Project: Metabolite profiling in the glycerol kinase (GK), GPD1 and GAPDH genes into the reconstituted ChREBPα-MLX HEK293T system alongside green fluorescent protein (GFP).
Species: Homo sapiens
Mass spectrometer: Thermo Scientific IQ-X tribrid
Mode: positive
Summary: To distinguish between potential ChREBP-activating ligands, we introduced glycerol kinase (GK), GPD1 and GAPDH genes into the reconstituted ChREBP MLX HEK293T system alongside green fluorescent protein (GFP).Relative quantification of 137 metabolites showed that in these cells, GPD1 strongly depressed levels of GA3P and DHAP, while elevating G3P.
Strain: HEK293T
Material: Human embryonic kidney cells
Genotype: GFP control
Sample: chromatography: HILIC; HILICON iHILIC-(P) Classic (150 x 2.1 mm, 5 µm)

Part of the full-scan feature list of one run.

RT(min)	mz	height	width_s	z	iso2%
5.61	206.095	1.6e5	12	-	-
5.61	219.077	1.5e5	11	-	-
5.61	163.071	1.2e5	11	-	-
5.61	76.039	9.0e4	14	-	-
5.61	458.154	6.3e4	14	-	-
5.61	201.066	6.1e4	9	-	-
5.61	201.087	5.9e4	14	-	-
5.61	118.065	5.5e4	12	-	-
5.61	158.060	5.0e4	11	-	-
5.61	283.033	5.0e4	9	-	-
5.61	144.081	4.9e4	12	-	-
5.61	656.326	4.9e4	11	-	-
5.61	273.091	4.8e4	12	-	-
5.63	187.072	3.5e5	11	-	-
5.63	245.077	2.1e5	9	-	-
5.63	205.109	1.8e5	9	-	-
5.63	205.106	1.8e5	9	-	-
5.63	227.079	9.7e4	11	-	-
5.63	275.172	9.1e4	9	-	-
5.63	265.035	9.1e4	14	-	-
5.63	409.188	8.7e4	11	-	-
5.63	126.055	7.7e4	34	-	-
5.63	281.009	7.4e4	12	-	-
5.63	237.087	6.3e4	11	-	-
5.63	209.056	6.1e4	8	-	-
5.63	673.341	5.1e4	9	-	-
5.63	230.093	4.9e4	8	-	-
5.63	191.082	4.1e4	12	-	-
5.63	145.061	3.6e4	11	-	-
5.63	331.096	3.4e4	11	-	-
5.66	285.120	2.9e5	8	1	-
5.66	239.139	2.0e5	26	1	-
5.66	169.097	1.5e5	8	-	-
5.66	295.129	9.6e4	8	1	-
5.66	227.114	5.5e4	9	-	-
5.66	276.119	5.4e4	8	-	-
5.66	289.140	4.9e4	6	-	-
5.66	345.177	4.5e4	14	-	-
5.66	252.090	4.3e4	8	-	-
5.66	154.086	4.2e4	17	-	-
5.66	187.063	4.0e4	9	-	-
5.66	344.182	3.9e4	20	-	-
5.66	149.023	3.9e4	38	-	-
5.66	226.108	3.7e4	11	-	-
5.68	223.108	6.6e5	9	1	-
5.68	262.129	6.2e5	12	1	-
5.68	246.109	2.8e5	8	-	-
5.68	162.022	1.5e5	23	-	-
5.68	88.076	8.7e4	43	-	-
5.68	273.049	6.3e4	6	-	-
5.68	120.102	6.1e4	31	-	-
5.71	188.056	5.5e5	9	1	-
5.71	139.050	1.6e5	15	-	-
5.71	148.061	8.8e4	19	-	-
5.71	134.081	8.4e4	12	-	-
5.71	88.039	4.7e4	11	-	-
5.71	103.050	4.0e4	8	-	-
5.71	146.118	3.8e4	9	-	-
5.74	111.055	2.9e5	8	-	-
5.74	160.061	7.4e4	11	-	-
5.74	192.087	4.4e4	20	-	-
5.74	153.041	4.2e4	12	-	-
5.76	196.097	1.1e5	9	-	-
5.79	135.065	5.5e5	5	1	-
5.79	212.091	1.9e5	22	-	-
5.79	446.055	1.4e5	14	-	-
5.79	285.048	1.4e5	17	-	-
5.79	215.139	1.3e5	28	-	-
5.79	273.080	1.1e5	9	-	-
5.79	444.058	1.1e5	16	-	-
5.79	181.038	1.0e5	16	-	-
5.79	554.058	9.2e4	9	-	-
5.79	287.045	8.7e4	14	-	-
5.79	283.051	7.7e4	20	-	-
5.79	182.191	7.7e4	40	-	-
5.79	327.167	7.7e4	23	-	-
5.79	605.065	7.1e4	9	-	-
5.79	721.056	6.9e4	26	-	-
5.79	308.092	6.6e4	16	-	-
5.79	658.068	6.5e4	11	-	-
5.79	393.052	6.4e4	11	-	-
5.79	240.098	6.1e4	6	-	-
5.79	352.054	5.8e4	9	-	-
5.79	732.000	5.7e4	14	-	-
5.79	503.052	5.6e4	14	-	-
5.79	733.997	5.5e4	29	-	-
5.79	241.082	5.3e4	6	-	-
5.79	358.198	5.1e4	14	-	-
5.79	82.053	4.9e4	40	-	-
5.79	296.065	4.9e4	6	-	-
5.79	551.063	4.2e4	11	-	-
5.79	151.097	4.0e4	34	-	-
5.79	174.076	3.9e4	28	-	-
5.79	228.117	3.7e4	19	-	-
5.79	138.066	3.6e4	34	-	-
5.79	718.061	3.5e4	22	-	-
5.81	709.074	4.5e5	28	1	-
5.81	274.077	3.8e5	9	-	-
5.81	179.041	2.7e5	17	-	-
5.81	261.091	2.6e5	8	-	-
5.81	102.128	2.4e5	37	-	-
5.81	124.087	2.1e5	37	-	-
5.81	338.051	2.0e5	23	-	-
5.81	719.059	2.0e5	28	-	-
5.81	184.074	1.9e5	45	-	-
5.81	88.112	1.8e5	34	-	-
5.81	90.091	1.7e5	40	-	-
5.81	340.048	1.5e5	20	-	-
5.81	217.082	1.5e5	14	-	-
5.81	367.151	1.3e5	9	1	-
5.81	313.131	1.1e5	8	-	-
5.81	121.966	1.0e5	29	-	-
5.81	336.054	1.0e5	20	-	-
5.81	707.077	9.6e4	28	-	-
5.81	501.055	9.5e4	9	-	-
5.81	129.102	9.3e4	8	-	-
5.81	552.061	8.6e4	9	-	-
5.81	448.052	8.3e4	16	-	-
5.81	218.048	8.2e4	9	-	-
5.81	210.077	7.1e4	8	-	-
5.81	195.123	6.7e4	35	-	-
5.81	391.055	6.1e4	19	-	-
5.81	342.045	6.0e4	22	-	-
5.81	553.060	5.6e4	14	-	-
5.81	298.022	5.6e4	11	-	-
5.81	257.050	5.2e4	9	-	-
5.81	354.103	5.0e4	11	-	-
5.81	306.264	5.0e4	8	-	-
5.81	194.062	4.9e4	8	-	-
5.81	330.157	4.8e4	8	-	-
5.81	295.006	4.8e4	9	-	-
5.81	146.081	4.7e4	26	-	-
5.81	133.080	4.5e4	48	-	-
5.81	550.065	4.2e4	20	-	-
5.81	275.124	4.0e4	11	-	-
5.81	168.077	4.0e4	16	-	-
5.81	442.061	3.8e4	16	-	-
5.81	556.056	3.6e4	11	-	-
5.81	875.073	3.6e4	23	-	-
5.81	871.080	3.4e4	8	1	92
5.84	74.024	2.0e5	9	-	-
5.84	100.022	1.6e5	9	-	-
5.84	81.034	7.5e4	6	-	-
5.84	270.134	6.4e4	9	-	-
5.84	195.048	6.4e4	9	-	-
5.84	130.032	5.3e4	9	-	-
5.84	125.000	4.5e4	19	-	-
5.84	112.022	4.4e4	8	-	-
5.84	114.893	4.3e4	17	-	-
5.87	175.058	6.2e5	6	-	-
5.87	204.135	4.2e5	11	1	-
5.87	191.032	1.6e5	6	-	-
5.87	112.896	1.5e5	19	-	-
5.87	194.038	1.2e5	11	-	-
5.87	180.087	8.8e4	19	-	-
5.87	164.057	8.6e4	14	-	-
5.87	158.081	7.4e4	9	-	-
5.87	170.102	7.1e4	6	-	-
5.87	172.037	6.7e4	8	-	-
5.87	98.984	6.3e4	9	-	-
5.87	164.038	6.2e4	9	-	-
5.87	188.128	5.0e4	9	-	-
5.87	167.070	4.7e4	9	-	-
5.87	96.922	4.2e4	37	-	-
5.87	351.086	3.7e4	6	-	-
5.89	199.072	2.3e5	8	-	-
5.89	232.004	1.9e5	11	-	-
5.89	106.050	1.6e5	8	-	-
5.89	216.030	1.4e5	9	-	-
5.92	235.093	2.5e5	9	-	-
5.92	172.133	1.1e5	9	-	-
5.92	800.350	1.0e5	8	1	-
5.92	273.049	9.3e4	6	-	-
5.92	257.125	9.0e4	11	-	-
5.94	277.086	4.7e5	8	1	-
5.94	158.118	4.1e5	15	1	-
5.94	420.198	4.0e5	11	1	-
5.94	276.119	3.6e5	8	-	-
5.94	190.108	2.5e5	9	-	-
5.94	147.077	1.8e5	14	-	-
5.94	272.090	1.5e5	6	-	-
5.94	205.119	1.3e5	14	-	-
5.94	301.151	8.2e4	8	-	-
5.94	294.119	8.1e4	8	-	-
5.94	352.172	7.8e4	6	-	-
5.94	324.105	7.3e4	6	-	-
5.94	340.162	6.8e4	6	-	-
5.94	458.154	6.6e4	12	-	-
5.94	212.107	6.4e4	32	-	-
5.94	279.101	5.4e4	6	-	-
5.94	248.095	5.0e4	8	-	-
5.94	381.189	4.9e4	6	-	-
5.94	315.167	4.8e4	6	-	-
5.94	214.949	4.4e4	6	-	-
5.94	318.166	4.4e4	6	-	-
5.94	230.922	4.3e4	6	-	-
5.94	278.106	3.9e4	6	-	-
5.94	215.095	3.6e4	37	-	-
5.97	175.072	4.7e5	8	1	-
5.97	394.183	4.6e5	8	1	-
5.97	72.083	3.2e5	8	-	-
5.97	158.045	3.0e5	8	-	-
5.97	196.064	1.4e5	6	-	-
5.97	84.081	1.3e5	8	-	-
5.97	177.087	1.3e5	9	-	-
5.97	432.138	1.1e5	9	-	-
5.97	406.183	9.1e4	11	-	-
5.97	73.078	8.4e4	6	-	-
5.97	356.219	7.8e4	6	-	-
5.97	352.093	7.6e4	9	-	-
5.97	80.049	7.5e4	8	-	-
5.97	380.113	7.1e4	6	-	-
5.97	133.061	6.3e4	26	-	-
5.97	162.113	5.9e4	6	-	-
5.97	230.114	5.7e4	35	-	-
5.97	288.067	4.9e4	6	-	-
5.97	96.081	4.8e4	6	-	-
5.97	100.076	4.8e4	35	-	-
5.97	191.103	4.7e4	8	-	-
5.97	117.749	4.4e4	6	-	-
5.97	222.109	3.4e4	6	-	-
6.00	163.054	6.5e5	9	-	-
6.00	160.133	8.9e4	8	-	-
6.00	154.050	4.0e4	8	-	-
6.02	72.082	4.4e5	5	-	-
6.05	327.159	5.3e5	16	-	-
6.05	182.048	3.2e5	9	-	-
6.07	238.075	3.9e5	11	-	-
6.07	154.026	3.4e5	10	-	-
6.12	266.055	2.1e5	15	-	-
6.15	284.099	5.7e5	4	-	-
6.15	142.086	5.2e5	6	-	-
6.15	116.401	5.1e5	9	-	-
6.17	322.055	4.7e5	10	-	-
6.17	71.062	1.5e5	10	-	-
6.19	261.145	1.8e5	18	-	-
6.22	167.090	1.0e5	28	-	-
6.24	146.092	3.6e5	7	-	-
6.24	499.058	2.8e5	17	-	-
6.24	206.102	1.8e5	4	-	-
6.24	208.048	1.8e5	6	-	-
6.24	190.108	1.5e5	4	-	-
6.24	141.066	1.1e5	24	-	-
6.24	306.264	9.4e4	6	-	-
6.24	112.896	8.2e4	10	-	-
6.24	133.032	8.0e4	24	-	-
6.24	98.060	6.2e4	19	-	-
6.27	144.102	4.1e5	17	-	-
6.27	143.082	2.7e5	10	-	-
6.27	218.114	2.2e5	10	-	-
6.27	130.159	1.5e5	7	-	-
6.27	188.074	1.2e5	7	-	-
6.27	239.139	1.1e5	18	-	-
6.27	171.090	7.7e4	7	-	-
6.29	219.027	6.0e5	6	-	-
6.29	203.139	5.9e5	9	1	-
6.29	234.080	4.7e5	9	-	-
6.29	146.081	4.6e5	10	1	-
6.29	203.053	4.4e5	7	-	-
6.29	97.028	3.8e5	6	-	-
6.29	99.044	2.4e5	6	-	-
6.29	204.087	2.3e5	18	-	-
6.29	259.075	2.2e5	9	-	-
6.29	168.066	2.0e5	9	-	-
6.29	214.091	1.7e5	22	-	-
6.29	125.071	1.3e5	14	-	-
6.29	186.076	1.2e5	12	-	-
6.29	172.133	8.8e4	7	-	-
6.29	248.124	8.4e4	7	-	-
6.29	100.076	8.2e4	14	-	-
6.29	128.042	7.5e4	8	-	-
6.29	556.056	6.8e4	12	-	-
6.29	364.118	6.7e4	4	-	-
6.29	710.072	6.1e4	15	-	-
6.29	876.072	5.6e4	12	-	-
6.29	109.076	5.6e4	6	-	-
6.29	122.071	5.4e4	6	-	-
6.29	126.055	5.0e4	23	-	-
6.31	152.071	6.0e5	8	1	-
6.31	133.061	4.0e5	8	-	-
6.31	163.060	2.1e5	6	-	-
6.31	230.114	2.0e5	7	-	-
6.31	115.050	1.5e5	6	-	-
6.31	146.027	1.1e5	24	-	-
6.31	241.155	8.4e4	10	-	-
6.31	122.027	6.9e4	6	-	-
6.31	304.151	5.7e4	6	-	-
6.31	158.081	4.8e4	15	-	-
6.31	302.072	4.4e4	8	-	-
6.31	264.090	4.1e4	6	-	-
6.34	278.124	5.8e5	8	1	-
6.34	147.077	2.1e5	25	-	-
6.34	234.109	8.7e4	9	-	-
6.34	733.997	4.6e4	12	-	-
6.34	232.118	4.2e4	14	-	-
6.34	732.000	4.0e4	14	-	-
6.37	116.076	5.5e5	17	-	-
6.37	244.130	3.8e5	8	1	-
6.37	260.113	1.6e5	8	-	-
6.37	239.106	1.4e5	6	-	-
6.37	218.139	9.8e4	14	-	-
6.37	293.081	6.4e4	11	-	-
6.37	261.091	5.3e4	14	-	-
6.37	154.980	5.3e4	12	-	-
6.37	232.155	5.1e4	12	-	-
6.37	232.044	4.9e4	12	-	-
6.37	735.995	4.7e4	12	-	-
6.37	176.038	4.1e4	12	-	-
6.37	158.093	4.0e4	6	-	-
6.37	273.108	3.8e4	9	-	-
6.37	205.127	3.7e4	14	-	-
6.37	222.080	3.4e4	12	-	-
6.39	203.103	3.4e5	9	-	-
6.39	157.025	1.4e5	6	-	-
6.39	153.041	5.6e4	6	-	-
6.39	185.092	4.7e4	11	-	-
6.39	285.083	4.2e4	6	-	-
6.42	179.041	5.5e5	17	-	-
6.42	177.044	5.4e5	18	-	-
6.42	244.095	4.2e5	8	-	-
6.42	786.165	3.8e5	8	1	-
6.42	338.051	3.7e5	17	-	-
6.42	719.059	3.5e5	18	-	-
6.42	340.048	2.9e5	15	-	-
6.42	285.048	2.6e5	11	-	-
6.42	446.054	2.5e5	18	-	-
6.42	497.061	2.4e5	17	-	-
6.42	707.076	2.3e5	17	-	-
6.42	552.061	2.3e5	15	-	-
6.42	444.058	2.2e5	18	-	-
6.42	554.058	2.2e5	15	-	-
6.42	181.038	2.2e5	11	-	-
6.42	290.117	2.1e5	9	-	-
6.42	605.065	2.1e5	6	-	-
6.42	501.055	2.0e5	17	-	-
6.42	448.052	1.8e5	17	-	-
6.42	660.064	1.8e5	6	-	-
6.42	336.054	1.8e5	18	-	-
6.42	144.066	1.7e5	27	-	-
6.42	553.060	1.7e5	12	-	-
6.42	287.045	1.7e5	12	-	-
6.42	283.051	1.6e5	11	-	-
6.42	658.067	1.6e5	8	-	-
6.42	607.062	1.5e5	6	-	-
6.42	121.966	1.5e5	25	-	-
6.42	342.045	1.3e5	12	-	-
6.42	551.063	1.2e5	14	-	-
6.42	274.093	1.2e5	9	-	-
6.42	550.064	1.2e5	11	-	-
6.42	391.054	1.2e5	12	-	-
6.42	148.061	1.1e5	14	-	-
6.42	721.056	9.9e4	17	-	-
6.42	656.071	9.8e4	5	-	-
6.42	609.058	9.7e4	5	-	-
6.42	603.068	9.2e4	6	-	-
6.42	393.051	9.0e4	15	-	-
6.42	874.075	9.0e4	12	-	-
6.42	875.073	8.0e4	12	-	-
6.42	167.082	7.5e4	20	-	-
6.42	202.082	7.4e4	6	-	-
6.42	289.042	6.5e4	9	-	-
6.42	153.066	6.5e4	14	-	-
6.42	495.064	6.4e4	14	-	-
6.42	312.548	6.4e4	6	-	-
6.42	664.059	6.3e4	6	-	-
6.42	450.049	5.7e4	14	-	-
6.42	181.061	5.6e4	18	-	-
6.42	88.064	5.5e4	12	-	-
6.42	152.983	5.5e4	12	-	-
6.42	418.555	5.5e4	8	-	-
6.42	325.107	5.3e4	6	-	-
6.42	870.080	5.1e4	6	-	-
6.42	195.123	4.9e4	14	-	-
6.42	145.986	4.9e4	17	-	-
6.42	348.071	4.8e4	8	-	-
6.42	389.057	4.7e4	11	-	-
6.42	157.061	4.7e4	12	-	-
6.42	243.109	4.4e4	8	-	-
6.42	79.007	4.3e4	12	-	-
6.42	339.049	4.3e4	11	-	-
6.42	378.098	3.9e4	6	-	-
6.42	79.451	3.6e4	17	-	-
6.42	199.108	3.6e4	11	-	-
6.42	160.043	3.5e4	14	-	-
6.44	350.102	6.1e5	6	-	-
6.44	344.135	5.3e5	8	1	-
6.44	130.050	5.1e5	17	1	-
6.44	229.155	4.1e5	11	1	-
6.44	222.098	1.6e5	6	-	-
6.44	177.087	1.0e5	6	-	-
6.44	136.043	7.8e4	24	-	-
6.44	395.049	5.3e4	14	-	-
6.47	289.049	6.0e5	6	-	-
6.47	298.096	3.7e5	8	-	-
6.47	265.086	3.0e5	6	-	-
6.47	220.037	2.7e5	4	-	-
6.47	124.040	3.9e4	14	-	-
6.49	254.070	6.2e5	6	-	-
6.49	220.064	5.2e5	10	-	-
6.49	275.135	4.1e5	6	-	-
